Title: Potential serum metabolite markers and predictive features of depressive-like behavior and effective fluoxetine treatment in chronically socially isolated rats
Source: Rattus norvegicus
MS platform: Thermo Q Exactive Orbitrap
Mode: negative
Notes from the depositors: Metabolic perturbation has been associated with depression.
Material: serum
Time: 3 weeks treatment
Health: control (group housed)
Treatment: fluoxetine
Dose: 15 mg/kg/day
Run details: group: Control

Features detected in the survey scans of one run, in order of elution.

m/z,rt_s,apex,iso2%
418.516,595,2.1e5,-
420.513,595,1.9e5,-
221.843,595,1.8e5,-
693.336,595,1.7e5,-
499.656,595,1.7e5,-
498.990,595,1.6e5,-
544.491,595,1.5e5,-
199.020,595,1.3e5,-
497.659,595,1.2e5,-
543.493,595,1.2e5,-
541.494,595,9.8e4,-
380.489,595,9.1e4,-
307.974,595,6.9e4,-
428.320,595,5.9e4,-
197.023,598,4.1e5,-
135.896,598,4.1e5,-
172.843,598,3.6e5,-
174.840,598,3.5e5,-
125.874,598,2.8e5,-
126.882,598,1.5e5,-
159.846,598,1.4e5,-
213.018,598,1.3e5,-
100.935,598,8.4e4,-
151.041,598,4.6e4,-
217.019,601,5.6e5,-
102.057,601,5.4e5,-
293.114,601,5.2e5,-
128.934,601,3.4e5,-
158.083,601,1.3e5,-
116.037,601,5.3e4,-
159.067,601,4.7e4,-
172.018,605,4.1e5,-
117.021,605,3.9e5,-
188.094,605,3.7e5,-
73.029,605,2.4e5,-
397.093,605,1.9e5,-
243.135,605,1.0e5,-
71.015,605,7.4e4,-
161.023,605,7.3e4,-
145.052,605,6.8e4,-
130.931,605,6.2e4,-
144.068,605,6.2e4,-
88.005,605,5.2e4,-
129.057,608,4.1e5,-
115.041,608,3.1e5,-
99.010,608,2.6e5,-
107.036,608,2.3e5,-
122.026,608,2.0e5,-
367.105,608,2.0e5,-
60.017,608,1.7e5,-
97.030,608,1.6e5,-
99.046,608,1.5e5,-
310.096,608,1.3e5,-
137.025,608,9.0e4,-
219.015,608,8.7e4,-
198.024,608,8.2e4,-
342.083,611,4.6e5,-
223.046,611,4.4e5,-
239.077,611,2.8e5,-
72.993,611,1.5e5,-
129.021,611,1.4e5,-
293.049,611,1.2e5,-
133.052,611,1.2e5,-
159.031,611,7.0e4,-
132.031,611,6.9e4,-
315.093,614,4.0e5,-
277.051,614,3.4e5,-
175.026,614,3.2e5,-
102.958,614,1.9e5,-
115.005,614,1.4e5,-
144.031,614,1.3e5,-
249.957,614,7.8e4,-
340.960,614,5.4e4,-
103.005,614,4.6e4,-
92.929,617,2.0e5,-
94.926,617,1.7e5,-
116.908,617,1.6e5,-
118.905,617,1.4e5,-
163.026,617,1.0e5,-
271.067,617,8.6e4,-
104.955,617,8.5e4,-
221.903,617,7.2e4,-
120.902,617,5.2e4,-
156.068,617,4.9e4,-
390.870,617,4.4e4,-
588.331,617,4.0e4,-
568.362,617,3.5e4,-
564.330,617,3.3e4,-
108.903,617,3.3e4,-
379.245,617,2.6e4,-
157.038,617,2.5e4,-
165.020,617,2.4e4,-
197.023,617,2.4e4,-
362.875,617,2.3e4,-
166.015,617,2.2e4,-
323.079,617,2.0e4,-
155.875,621,2.5e5,-
157.873,621,1.2e5,-
341.895,621,1.1e5,-
339.898,621,8.7e4,-
